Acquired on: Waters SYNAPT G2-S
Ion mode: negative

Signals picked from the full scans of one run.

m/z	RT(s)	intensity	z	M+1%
452.785	814	2.5e2	-	-
284.874	814	2.0e2	-	-
303.896	814	1.7e2	-	-
536.806	815	6.9e2	-	-
240.910	815	6.1e2	-	-
358.844	815	5.1e2	-	-
148.900	815	4.8e2	-	-
320.885	815	3.4e2	-	-
412.858	815	3.2e2	-	-
368.890	815	3.0e2	-	-
186.874	815	2.9e2	-	-
137.036	816	7.0e2	-	-
292.986	816	6.3e2	-	-
630.795	816	6.1e2	-	-
164.927	816	5.2e2	-	-
184.876	816	4.3e2	-	-
175.960	816	3.9e2	-	-
339.910	816	3.5e2	-	-
129.975	816	3.4e2	-	-
672.778	816	3.2e2	-	-
656.750	816	1.9e2	-	-
388.838	816	1.8e2	-	-
240.929	817	6.9e2	-	-
604.871	817	5.7e2	-	-
676.791	817	4.3e2	-	-
358.874	817	3.9e2	-	-
228.893	817	2.6e2	-	-
196.921	817	2.4e2	-	-
670.815	818	6.1e2	-	-
304.913	818	5.7e2	-	-
808.749	818	5.1e2	-	-
654.841	818	4.5e2	-	-
744.774	818	4.3e2	-	-
740.759	818	4.1e2	-	-
300.902	818	3.2e2	-	-
224.938	818	3.0e2	-	-
256.237	818	2.0e2	-	-
608.804	819	6.9e2	-	-
207.898	819	6.0e2	-	-
738.799	819	4.4e2	-	-
224.999	819	4.1e2	-	-
340.878	819	3.9e2	-	-
502.902	819	3.9e2	-	-
430.837	819	3.5e2	-	-
388.911	819	3.4e2	-	-
382.893	819	3.0e2	-	-
376.903	820	6.6e2	-	-
540.816	820	5.4e2	-	-
104.954	820	5.0e2	-	-
170.944	820	4.3e2	-	-
496.949	820	3.8e2	-	-
512.878	821	7.0e2	-	-
524.885	821	7.0e2	-	-
948.773	821	6.8e2	-	-
580.865	821	5.8e2	-	-
874.768	821	4.8e2	-	-
632.924	821	4.6e2	-	-
716.837	821	3.9e2	-	-
730.813	823	7.0e2	-	-
1113.746	823	6.7e2	-	-
668.836	823	6.3e2	-	-
630.883	823	6.0e2	-	-
922.813	823	5.6e2	-	-
360.973	823	5.4e2	-	-
1016.745	823	5.3e2	-	-
358.936	823	5.0e2	-	-
904.804	823	4.7e2	-	-
648.848	823	4.7e2	-	-
872.795	823	4.4e2	-	-
698.780	824	6.8e2	-	-
1090.756	824	6.5e2	-	-
926.786	824	5.8e2	-	-
662.830	824	5.5e2	-	-
870.789	824	4.4e2	-	-
434.915	824	3.7e2	-	-
826.805	824	3.5e2	-	-
600.851	825	7.2e2	-	-
812.803	825	6.8e2	-	-
744.818	825	5.1e2	-	-
896.762	825	4.7e2	-	-
670.835	825	4.4e2	-	-
676.832	825	4.1e2	-	-
366.929	825	3.5e2	-	-
616.825	825	3.1e2	-	-
494.820	826	6.9e2	-	-
526.853	826	6.5e2	-	-
532.864	826	5.3e2	-	-
608.847	826	4.1e2	-	-
594.840	827	6.9e2	-	-
738.803	827	5.8e2	-	-
806.789	827	5.1e2	-	-
178.051	827	3.0e2	-	-
466.853	828	6.6e2	-	-
298.942	828	6.0e2	-	-
812.759	828	4.1e2	-	-
264.856	828	3.2e2	-	-
556.880	828	2.7e2	-	-
536.841	829	7.1e2	-	-
586.856	829	6.9e2	-	-
722.827	829	4.9e2	-	-
488.891	829	3.1e2	-	-
630.784	829	2.8e2	-	-
502.894	829	2.6e2	-	-
138.911	829	2.5e2	-	-
352.918	830	4.7e2	-	-
604.827	830	4.5e2	-	-
329.879	830	3.8e2	-	-
446.872	830	3.8e2	-	-
397.859	830	3.7e2	-	-
256.236	830	3.0e2	-	-
472.829	831	7.0e2	-	-
360.913	831	6.3e2	-	-
540.816	831	5.5e2	-	-
172.886	831	4.6e2	-	-
470.852	831	3.8e2	-	-
358.873	831	3.6e2	-	-
264.894	831	2.9e2	-	-
271.874	831	2.7e2	-	-
256.846	831	2.6e2	-	-
368.889	832	6.9e2	-	-
382.894	832	6.7e2	-	-
262.911	832	5.8e2	-	-
284.931	832	4.9e2	-	-
300.902	832	4.6e2	-	-
154.948	832	4.4e2	-	-
428.899	832	4.4e2	-	-
430.837	832	3.8e2	-	-
232.914	832	3.6e2	-	-
484.821	832	3.5e2	-	-
393.892	832	3.5e2	-	-
323.219	832	2.8e2	-	-
290.887	832	2.2e2	-	-
598.813	834	4.9e2	-	-
208.961	834	4.6e2	-	-
648.827	834	4.6e2	-	-
528.821	834	3.7e2	-	-
818.734	834	2.6e2	-	-
228.893	834	2.5e2	-	-
528.845	835	5.7e2	-	-
177.903	835	5.3e2	-	-
272.882	835	3.9e2	-	-
402.864	835	3.6e2	-	-
318.873	835	3.3e2	-	-
156.894	835	3.2e2	-	-
682.770	835	2.9e2	-	-
616.774	835	2.9e2	-	-
246.920	835	2.6e2	-	-
360.877	836	6.6e2	-	-
580.839	836	6.3e2	-	-
334.876	836	5.9e2	-	-
180.911	836	5.7e2	-	-
294.884	836	3.5e2	-	-
279.856	836	2.9e2	-	-
512.816	836	2.8e2	-	-
160.922	836	2.8e2	-	-
288.870	836	2.6e2	-	-
178.933	837	5.6e2	-	-
286.875	837	5.5e2	-	-
354.829	837	4.7e2	-	-
198.901	837	3.9e2	-	-
484.814	837	3.9e2	-	-
412.854	837	2.5e2	-	-
494.810	838	5.0e2	-	-
257.918	838	5.0e2	-	-
118.966	839	6.7e2	-	-
478.829	839	6.3e2	-	-
544.822	839	6.3e2	-	-
478.805	839	6.1e2	-	-
632.745	839	5.4e2	-	-
566.760	839	4.9e2	-	-
148.939	839	4.8e2	-	-
712.689	839	4.7e2	-	-
396.845	839	4.5e2	-	-
323.867	839	4.4e2	-	-
598.771	839	3.6e2	-	-
392.838	840	7.0e2	-	-
104.929	840	7.0e2	-	-
580.796	840	6.8e2	-	-
310.884	840	6.7e2	-	-
434.803	840	6.6e2	-	-
626.761	840	6.3e2	-	-
422.812	840	6.1e2	-	-
678.707	840	5.9e2	-	-
688.728	840	5.7e2	-	-
282.873	840	5.5e2	-	-
480.810	840	5.5e2	-	-
624.765	840	5.4e2	-	-
195.912	840	5.2e2	-	-
269.871	840	4.9e2	-	-
182.898	840	4.8e2	-	-
546.816	840	4.7e2	-	-
458.815	840	4.5e2	-	-
422.845	840	4.3e2	-	-
258.836	840	4.2e2	-	-
266.850	840	4.0e2	-	-
590.756	840	3.5e2	-	-
640.763	840	3.5e2	-	-
382.816	840	3.4e2	-	-
339.837	841	6.9e2	-	-
410.820	841	6.8e2	-	-
